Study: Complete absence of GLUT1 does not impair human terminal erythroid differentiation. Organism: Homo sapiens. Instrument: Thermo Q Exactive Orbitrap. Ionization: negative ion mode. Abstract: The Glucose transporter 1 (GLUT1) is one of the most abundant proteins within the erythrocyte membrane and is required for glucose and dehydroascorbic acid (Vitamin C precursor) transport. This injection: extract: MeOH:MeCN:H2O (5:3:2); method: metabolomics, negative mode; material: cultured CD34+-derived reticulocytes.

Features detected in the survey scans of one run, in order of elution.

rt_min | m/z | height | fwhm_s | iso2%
4.07 | 222.915 | 3.3e3 | 9 | -
4.07 | 368.836 | 3.1e3 | 7 | -
4.07 | 366.870 | 3.0e3 | 6 | -
4.07 | 456.834 | 2.3e3 | 3 | -
4.07 | 258.942 | 3.9e3 | 10 | -
4.07 | 312.893 | 3.8e3 | 8 | -
4.07 | 444.894 | 3.7e3 | 7 | -
4.07 | 288.932 | 3.4e3 | 10 | -
4.07 | 207.944 | 2.6e3 | 9 | -
4.07 | 372.927 | 2.6e3 | 6 | -
4.07 | 114.979 | 2.2e3 | 2 | -
4.08 | 194.988 | 3.0e3 | 16 | -
4.08 | 240.908 | 2.0e3 | 3 | -
4.09 | 138.986 | 2.5e3 | 10 | -
4.09 | 213.055 | 1.9e3 | 7 | -
4.10 | 106.040 | 2.0e4 | 16 | -
4.10 | 118.925 | 1.6e4 | 5 | -
4.10 | 186.929 | 2.6e3 | 6 | -
4.10 | 207.897 | 2.5e3 | 5 | -
4.10 | 192.926 | 2.0e3 | 9 | -
4.10 | 238.835 | 1.9e3 | 6 | -
4.12 | 157.011 | 2.9e3 | 11 | -
4.12 | 168.972 | 2.5e3 | 7 | -
4.12 | 91.028 | 2.3e3 | 20 | -
4.12 | 112.003 | 2.0e3 | 9 | -
4.12 | 278.884 | 2.0e3 | 3 | -
4.12 | 121.043 | 1.4e3 | 7 | -
4.14 | 183.102 | 2.1e3 | 24 | -
4.14 | 330.943 | 2.0e3 | 3 | -
4.14 | 191.107 | 1.9e3 | 12 | -
4.15 | 90.008 | 6.0e3 | 4 | -
4.15 | 134.035 | 2.6e3 | 20 | -
4.15 | 683.173 | 1.8e3 | 3 | -
4.15 | 597.099 | 1.7e3 | 3 | -
4.16 | 204.903 | 2.4e3 | 16 | -
4.16 | 266.942 | 2.2e3 | 9 | -
4.16 | 145.061 | 1.9e3 | 10 | -
4.17 | 258.921 | 2.3e3 | 7 | -
4.17 | 218.895 | 2.0e3 | 4 | -
4.17 | 135.049 | 1.5e3 | 6 | -
4.18 | 118.925 | 1.2e4 | 11 | -
4.18 | 351.203 | 2.5e3 | 36 | -
4.18 | 134.023 | 1.9e3 | 3 | -
4.18 | 207.897 | 1.8e3 | 3 | -
4.19 | 158.949 | 1.8e3 | 7 | -
4.19 | 136.897 | 1.6e3 | 3 | -
4.20 | 115.919 | 1.6e4 | 19 | -
4.20 | 136.050 | 2.2e3 | 9 | -
4.20 | 136.961 | 2.0e3 | 3 | -
4.20 | 156.924 | 1.9e3 | 4 | -
4.20 | 250.145 | 1.8e3 | 46 | -
4.20 | 156.943 | 1.7e3 | 10 | -
4.21 | 91.020 | 1.5e4 | 13 | -
4.21 | 107.024 | 3.2e3 | 16 | -
4.21 | 122.035 | 2.8e3 | 15 | -
4.21 | 80.000 | 2.8e3 | 12 | -
4.21 | 256.865 | 2.4e3 | 15 | -
4.21 | 153.091 | 2.3e3 | 6 | -
4.21 | 197.957 | 2.1e3 | 9 | -
4.21 | 65.997 | 2.0e3 | 4 | -
4.21 | 237.091 | 2.0e3 | 15 | -
4.21 | 150.008 | 1.8e3 | 25 | -
4.21 | 99.044 | 1.7e3 | 8 | -
4.21 | 158.943 | 1.6e3 | 7 | -
4.21 | 222.915 | 1.5e3 | 7 | -
4.21 | 340.924 | 1.5e3 | 4 | -
4.21 | 125.096 | 1.4e3 | 7 | -
4.22 | 90.008 | 9.1e3 | 3 | -
4.22 | 268.860 | 2.7e3 | 26 | -
4.22 | 83.049 | 2.1e3 | 20 | -
4.22 | 115.050 | 2.0e3 | 12 | -
4.22 | 199.097 | 1.8e3 | 4 | -
4.22 | 228.030 | 1.7e3 | 3 | -
4.22 | 581.140 | 1.6e3 | 5 | -
4.22 | 100.963 | 1.5e3 | 4 | -
4.22 | 336.899 | 1.5e3 | 3 | -
4.22 | 269.248 | 1.4e3 | 4 | -
4.23 | 110.034 | 2.2e3 | 15 | -
4.23 | 111.044 | 1.6e3 | 12 | -
4.23 | 211.133 | 1.6e3 | 10 | -
4.23 | 93.008 | 1.4e3 | 5 | -
4.24 | 241.062 | 1.8e3 | 10 | -
4.24 | 804.107 | 1.6e3 | 6 | -
4.24 | 158.977 | 1.4e3 | 3 | -
4.25 | 747.137 | 2.2e3 | 15 | -
4.25 | 731.176 | 2.1e3 | 6 | -
4.26 | 893.156 | 1.9e3 | 6 | -
4.26 | 254.865 | 1.6e3 | 5 | -
4.27 | 213.055 | 2.2e3 | 25 | -
4.27 | 151.050 | 1.5e3 | 8 | -
4.27 | 297.243 | 1.4e3 | 5 | -
4.28 | 138.018 | 1.1e4 | 6 | -
4.28 | 216.017 | 3.0e3 | 15 | -
4.28 | 730.179 | 2.6e3 | 38 | -
4.28 | 181.071 | 2.1e3 | 7 | -
4.28 | 89.013 | 1.4e3 | 4 | -
4.29 | 240.064 | 2.5e3 | 3 | -
4.29 | 463.113 | 2.0e3 | 19 | -
4.29 | 97.039 | 1.7e3 | 13 | -
4.29 | 108.019 | 1.5e3 | 10 | -
4.30 | 92.024 | 4.0e3 | 10 | -
4.30 | 100.998 | 3.7e3 | 8 | -
4.30 | 168.998 | 1.9e3 | 9 | -
4.30 | 168.972 | 1.6e3 | 9 | -
4.30 | 200.173 | 1.4e3 | 12 | -
4.30 | 65.997 | 2.2e3 | 8 | -
4.30 | 114.055 | 1.7e3 | 8 | -
4.30 | 684.173 | 1.7e3 | 6 | -
4.30 | 225.061 | 1.6e3 | 3 | -
4.30 | 242.867 | 1.4e3 | 6 | -
4.31 | 129.054 | 1.5e4 | 14 | -
4.31 | 803.106 | 2.2e3 | 24 | -
4.31 | 258.921 | 1.8e3 | 15 | -
4.32 | 78.917 | 5.3e3 | 14 | -
4.32 | 288.901 | 1.8e3 | 7 | -
4.32 | 132.981 | 1.4e3 | 7 | -
4.33 | 103.002 | 1.7e3 | 5 | -
4.34 | 84.989 | 2.9e4 | 5 | -
4.34 | 80.915 | 6.8e3 | 10 | -
4.34 | 122.023 | 6.7e3 | 9 | -
4.34 | 269.861 | 4.6e3 | 23 | -
4.34 | 449.043 | 2.7e3 | 12 | -
4.34 | 177.985 | 2.4e3 | 14 | -
4.34 | 155.946 | 2.3e3 | 16 | -
4.34 | 184.915 | 2.0e3 | 41 | -
4.34 | 731.177 | 1.7e3 | 3 | -
4.34 | 241.870 | 1.6e3 | 8 | -
4.34 | 231.021 | 1.6e3 | 11 | -
4.34 | 346.056 | 1.6e3 | 15 | -
4.34 | 218.895 | 1.4e3 | 10 | -
4.35 | 97.028 | 1.8e3 | 8 | -
4.36 | 140.985 | 2.9e3 | 6 | -
4.36 | 108.044 | 2.2e3 | 26 | -
4.36 | 256.913 | 1.6e3 | 11 | -
4.36 | 197.901 | 1.4e3 | 8 | -
4.36 | 217.854 | 1.4e3 | 4 | -
4.36 | 134.972 | 1.6e4 | 10 | -
4.36 | 118.925 | 9.8e3 | 12 | -
4.36 | 141.018 | 2.4e3 | 7 | -
4.36 | 200.944 | 2.0e3 | 4 | -
4.36 | 176.858 | 2.0e3 | 8 | -
4.36 | 88.002 | 1.9e3 | 10 | -
4.36 | 375.293 | 1.8e3 | 5 | -
4.36 | 216.054 | 1.8e3 | 12 | -
4.36 | 196.928 | 1.6e3 | 4 | -
4.36 | 127.050 | 1.5e3 | 5 | -
4.36 | 805.106 | 1.5e3 | 7 | -
4.36 | 368.893 | 1.4e3 | 3 | -
4.37 | 125.023 | 1.6e3 | 4 | -
4.37 | 527.970 | 1.5e3 | 7 | -
4.37 | 250.867 | 1.4e3 | 5 | -
4.38 | 116.070 | 2.4e3 | 18 | -
4.38 | 276.943 | 1.7e3 | 7 | -
4.38 | 153.091 | 1.7e3 | 6 | -
4.39 | 209.004 | 2.2e3 | 17 | -
4.39 | 298.047 | 1.9e3 | 4 | -
4.39 | 230.045 | 1.9e3 | 4 | -
4.39 | 141.070 | 1.9e3 | 9 | -
4.39 | 138.940 | 1.8e3 | 5 | -
4.39 | 189.030 | 1.6e3 | 12 | -
4.39 | 155.045 | 1.6e3 | 7 | -
4.39 | 93.033 | 1.4e3 | 4 | -
4.40 | 199.097 | 1.7e3 | 27 | -
4.40 | 135.049 | 1.6e3 | 9 | -
4.40 | 181.071 | 1.5e3 | 4 | -
4.40 | 172.141 | 1.5e3 | 4 | -
4.41 | 125.059 | 1.9e3 | 9 | -
4.41 | 114.979 | 1.5e3 | 6 | -
4.41 | 445.084 | 1.4e3 | 9 | -
4.42 | 362.891 | 1.7e3 | 7 | -
4.43 | 684.173 | 1.8e3 | 19 | -
4.43 | 163.022 | 1.6e3 | 7 | -
4.43 | 246.890 | 1.6e3 | 5 | -
4.43 | 154.061 | 1.4e3 | 4 | -
4.44 | 122.023 | 6.2e3 | 4 | -
4.44 | 145.061 | 1.8e3 | 9 | -
4.44 | 186.938 | 1.8e3 | 11 | -
4.44 | 228.030 | 1.7e3 | 19 | -
4.44 | 208.097 | 1.5e3 | 6 | -
4.44 | 158.943 | 1.4e3 | 4 | -
4.45 | 125.096 | 1.8e3 | 3 | -
4.45 | 308.916 | 1.8e3 | 6 | -
4.45 | 269.248 | 1.6e3 | 5 | -
4.45 | 176.948 | 1.5e3 | 10 | -
4.45 | 416.899 | 1.5e3 | 6 | -
4.45 | 312.893 | 1.4e3 | 6 | -
4.47 | 158.081 | 2.1e3 | 6 | -
4.47 | 153.091 | 2.0e3 | 5 | -
4.47 | 284.867 | 1.9e3 | 7 | -
4.47 | 238.884 | 1.8e3 | 14 | -
4.47 | 156.943 | 1.6e3 | 10 | -
4.47 | 262.872 | 1.6e3 | 14 | -
4.47 | 167.019 | 1.5e3 | 4 | -
4.47 | 222.915 | 1.5e3 | 8 | -
4.47 | 84.989 | 3.4e4 | 9 | -
4.47 | 135.893 | 2.2e4 | 11 | -
4.47 | 158.892 | 1.0e4 | 6 | -
4.47 | 212.849 | 3.0e3 | 12 | -
4.47 | 165.018 | 2.6e3 | 16 | -
4.47 | 115.002 | 2.3e3 | 4 | -
4.47 | 209.849 | 2.3e3 | 8 | -
4.47 | 96.983 | 1.8e3 | 5 | -
4.47 | 672.100 | 1.8e3 | 5 | -
4.47 | 276.943 | 1.8e3 | 7 | -
4.47 | 96.987 | 1.6e3 | 10 | -
4.47 | 145.097 | 1.5e3 | 25 | -
4.47 | 88.002 | 1.5e3 | 8 | -
4.47 | 196.928 | 1.5e3 | 6 | -
4.47 | 139.002 | 1.4e3 | 14 | -
4.48 | 156.954 | 3.5e3 | 13 | -
4.48 | 200.944 | 2.1e3 | 7 | -
4.48 | 344.932 | 1.6e3 | 10 | -
4.48 | 242.867 | 1.4e3 | 17 | -
4.49 | 91.028 | 1.9e3 | 14 | -
4.49 | 350.838 | 1.7e3 | 10 | -
4.49 | 290.924 | 1.6e3 | 13 | -
4.49 | 205.159 | 1.4e3 | 5 | -
4.50 | 140.985 | 3.0e3 | 7 | -
4.50 | 304.940 | 2.0e3 | 15 | -
4.50 | 217.853 | 1.6e3 | 8 | -
4.50 | 132.981 | 1.6e3 | 7 | -
4.51 | 282.958 | 1.7e3 | 2 | -
4.52 | 90.970 | 1.5e3 | 4 | -
4.53 | 259.853 | 1.5e3 | 12 | -
4.53 | 84.989 | 2.6e4 | 4 | -
4.53 | 140.985 | 2.5e3 | 6 | -
4.53 | 100.963 | 2.1e3 | 29 | -
4.53 | 240.064 | 2.1e3 | 4 | -
4.53 | 177.888 | 1.4e3 | 12 | -
4.54 | 138.018 | 1.1e4 | 18 | -
4.54 | 158.892 | 1.0e4 | 3 | -
4.54 | 118.925 | 7.9e3 | 3 | -
4.54 | 131.034 | 2.8e3 | 16 | -
4.54 | 194.876 | 2.1e3 | 7 | -
4.54 | 288.932 | 1.9e3 | 8 | -
4.54 | 256.854 | 1.7e3 | 9 | -
4.54 | 125.023 | 1.7e3 | 8 | -
4.54 | 141.070 | 1.5e3 | 6 | -
4.54 | 205.973 | 1.4e3 | 7 | -
4.54 | 264.926 | 1.4e3 | 4 | -
4.54 | 158.949 | 1.4e3 | 9 | -
4.55 | 150.888 | 1.2e4 | 5 | -
4.55 | 111.044 | 2.1e3 | 6 | -
4.56 | 120.895 | 1.8e3 | 18 | -
4.56 | 108.019 | 1.6e3 | 8 | -
4.56 | 182.861 | 1.5e3 | 13 | -
4.56 | 149.023 | 1.4e3 | 6 | -
4.57 | 581.140 | 1.9e3 | 17 | -
4.57 | 114.979 | 1.5e3 | 4 | -
4.58 | 122.035 | 1.7e3 | 5 | -
4.58 | 302.916 | 1.6e3 | 7 | -
4.58 | 127.050 | 1.6e3 | 3 | -
4.58 | 69.008 | 1.5e3 | 5 | -
4.59 | 204.903 | 1.9e3 | 4 | -
4.59 | 200.944 | 1.8e3 | 5 | -
4.59 | 241.181 | 1.8e3 | 10 | -
4.59 | 445.085 | 1.5e3 | 9 | -
4.60 | 91.020 | 1.3e4 | 10 | -
4.60 | 236.992 | 3.0e3 | 4 | -
4.60 | 256.865 | 1.9e3 | 10 | -
4.60 | 206.949 | 1.9e3 | 27 | -
4.60 | 299.044 | 1.8e3 | 19 | -
4.60 | 656.160 | 1.7e3 | 9 | -
4.60 | 258.942 | 1.7e3 | 3 | -
4.60 | 150.008 | 1.5e3 | 13 | -
4.61 | 118.925 | 7.2e3 | 4 | -
4.61 | 78.917 | 5.2e3 | 9 | -
4.61 | 80.915 | 4.8e3 | 8 | -
4.61 | 99.018 | 3.9e3 | 3 | -
4.61 | 178.979 | 2.7e3 | 5 | -
4.61 | 176.883 | 1.7e3 | 8 | -
4.61 | 190.887 | 1.6e3 | 4 | -
4.61 | 368.894 | 1.5e3 | 3 | -
4.62 | 136.050 | 1.7e3 | 13 | -
4.62 | 227.165 | 1.4e3 | 21 | -
4.63 | 328.901 | 1.9e3 | 4 | -
4.63 | 231.021 | 1.9e3 | 7 | -
4.63 | 90.008 | 1.7e3 | 5 | -
4.63 | 216.054 | 1.6e3 | 11 | -
4.65 | 122.023 | 6.3e3 | 8 | -
4.65 | 114.055 | 2.0e3 | 15 | -
4.65 | 893.155 | 1.7e3 | 4 | -
4.65 | 668.142 | 1.4e3 | 4 | -
4.65 | 200.949 | 1.4e3 | 11 | -
4.66 | 140.985 | 2.3e3 | 7 | -
4.67 | 240.064 | 2.7e3 | 3 | -
4.67 | 157.011 | 1.8e3 | 17 | -
4.67 | 172.928 | 1.5e3 | 4 | -
4.67 | 641.125 | 1.4e3 | 3 | -
4.67 | 114.979 | 1.4e3 | 7 | -
4.68 | 671.099 | 2.4e3 | 6 | -
4.68 | 258.921 | 1.9e3 | 19 | -
4.68 | 274.880 | 1.7e3 | 23 | -
4.68 | 133.013 | 1.5e3 | 13 | -
4.68 | 139.909 | 1.5e3 | 7 | -
4.68 | 254.865 | 1.5e3 | 5 | -
4.69 | 597.099 | 2.3e3 | 23 | -
4.69 | 290.924 | 2.3e3 | 11 | -
4.69 | 204.903 | 1.6e3 | 8 | -
4.69 | 187.133 | 1.4e3 | 5 | -
4.69 | 346.056 | 1.4e3 | 13 | -
4.70 | 116.070 | 2.1e3 | 21 | -
4.70 | 97.039 | 1.7e3 | 5 | -
4.70 | 96.976 | 3.8e3 | 7 | -
4.71 | 150.888 | 8.7e3 | 5 | -
4.71 | 350.838 | 1.8e3 | 4 | -
4.72 | 134.972 | 1.4e4 | 10 | -
4.72 | 88.002 | 1.7e3 | 18 | -
4.72 | 127.050 | 1.4e3 | 13 | -
4.73 | 747.136 | 2.2e3 | 18 | -
4.73 | 114.055 | 1.8e3 | 16 | -
4.73 | 217.853 | 1.6e3 | 9 | -
4.73 | 225.185 | 1.5e3 | 4 | -
4.74 | 158.892 | 1.2e4 | 8 | -
4.74 | 264.926 | 1.7e3 | 7 | -
4.74 | 186.938 | 1.6e3 | 9 | -
4.74 | 288.887 | 1.5e3 | 9 | -
4.74 | 207.944 | 1.5e3 | 3 | -
4.74 | 198.917 | 1.4e3 | 7 | -
4.75 | 136.898 | 1.9e3 | 11 | -
4.75 | 262.872 | 1.8e3 | 13 | -
4.75 | 193.086 | 1.4e3 | 12 | -
4.76 | 231.021 | 1.9e3 | 6 | -
4.76 | 211.133 | 1.8e3 | 10 | -
4.76 | 151.050 | 1.9e3 | 8 | -
4.76 | 153.091 | 1.6e3 | 23 | -
4.76 | 523.080 | 1.6e3 | 4 | -
4.76 | 246.890 | 1.5e3 | 12 | -
4.76 | 218.895 | 1.5e3 | 2 | -
4.76 | 328.984 | 1.4e3 | 12 | -
4.77 | 91.028 | 2.4e3 | 8 | -
4.77 | 108.020 | 2.3e3 | 8 | -
4.77 | 684.173 | 2.1e3 | 8 | -
4.77 | 155.045 | 1.7e3 | 5 | -
4.77 | 304.940 | 1.6e3 | 6 | -
4.77 | 139.002 | 1.4e3 | 6 | -
4.77 | 893.155 | 1.4e3 | 6 | -
4.78 | 146.023 | 2.1e4 | 16 | -
4.78 | 78.917 | 5.0e3 | 11 | -
4.78 | 238.884 | 1.7e3 | 8 | -
4.78 | 222.915 | 1.6e3 | 10 | -
4.78 | 96.921 | 1.5e3 | 7 | -
4.79 | 118.925 | 8.7e3 | 8 | -
4.79 | 212.849 | 2.9e3 | 4 | -
4.79 | 210.848 | 2.0e3 | 9 | -
4.79 | 200.944 | 1.8e3 | 10 | -
4.79 | 125.096 | 1.7e3 | 24 | -
4.79 | 144.065 | 1.5e3 | 7 | -
4.79 | 103.002 | 1.4e3 | 7 | -
4.79 | 209.849 | 1.4e3 | 7 | -
4.80 | 99.924 | 5.6e3 | 9 | -
4.80 | 240.064 | 2.8e3 | 4 | -
4.80 | 141.018 | 2.3e3 | 16 | -
4.80 | 177.985 | 2.3e3 | 22 | -
4.80 | 262.955 | 1.8e3 | 11 | -
4.80 | 187.133 | 1.8e3 | 10 | -
4.80 | 189.030 | 1.8e3 | 3 | -
4.80 | 351.203 | 1.8e3 | 7 | -
4.80 | 197.957 | 1.7e3 | 26 | -
4.80 | 225.186 | 1.7e3 | 5 | -
4.80 | 169.122 | 1.6e3 | 7 | -
4.80 | 92.020 | 1.4e3 | 6 | -
4.81 | 139.909 | 1.6e3 | 3 | -
4.82 | 80.915 | 5.2e3 | 10 | -
4.82 | 156.964 | 1.6e3 | 5 | -
4.82 | 180.951 | 1.5e3 | 9 | -
4.82 | 108.020 | 1.4e3 | 4 | -
4.83 | 194.988 | 2.1e3 | 12 | -
4.85 | 581.140 | 2.0e3 | 8 | -
4.85 | 85.003 | 1.9e3 | 42 | -
4.85 | 141.054 | 1.7e3 | 15 | -
4.85 | 392.938 | 1.6e3 | 7 | -
4.85 | 218.895 | 1.5e3 | 6 | -
4.85 | 326.878 | 1.4e3 | 3 | -
4.87 | 138.018 | 1.1e4 | 19 | -
4.87 | 125.059 | 2.0e3 | 9 | -
4.87 | 144.073 | 1.8e3 | 17 | -
4.87 | 297.243 | 1.5e3 | 10 | -
4.87 | 176.883 | 1.5e3 | 10 | -
4.88 | 272.901 | 2.5e3 | 16 | -
4.88 | 200.949 | 1.4e3 | 4 | -
4.88 | 183.138 | 1.4e3 | 6 | -
4.88 | 90.008 | 1.8e3 | 10 | -
4.88 | 256.902 | 1.7e3 | 9 | -
4.88 | 130.058 | 1.4e3 | 5 | -
4.88 | 139.002 | 1.4e3 | 4 | -
4.88 | 138.940 | 1.4e3 | 9 | -
4.88 | 140.034 | 1.4e3 | 9 | -
4.89 | 804.106 | 1.9e3 | 11 | -
4.90 | 155.946 | 1.6e3 | 8 | -
4.90 | 222.915 | 1.4e3 | 5 | -
4.90 | 226.931 | 1.4e3 | 4 | -
4.91 | 91.021 | 8.1e3 | 3 | -
4.92 | 134.972 | 1.5e4 | 6 | -
4.93 | 225.185 | 1.6e3 | 5 | -
4.94 | 163.022 | 1.6e3 | 4 | -
4.95 | 118.925 | 8.1e3 | 3 | -
4.95 | 71.049 | 1.4e3 | 6 | -
4.96 | 134.972 | 1.3e4 | 3 | -
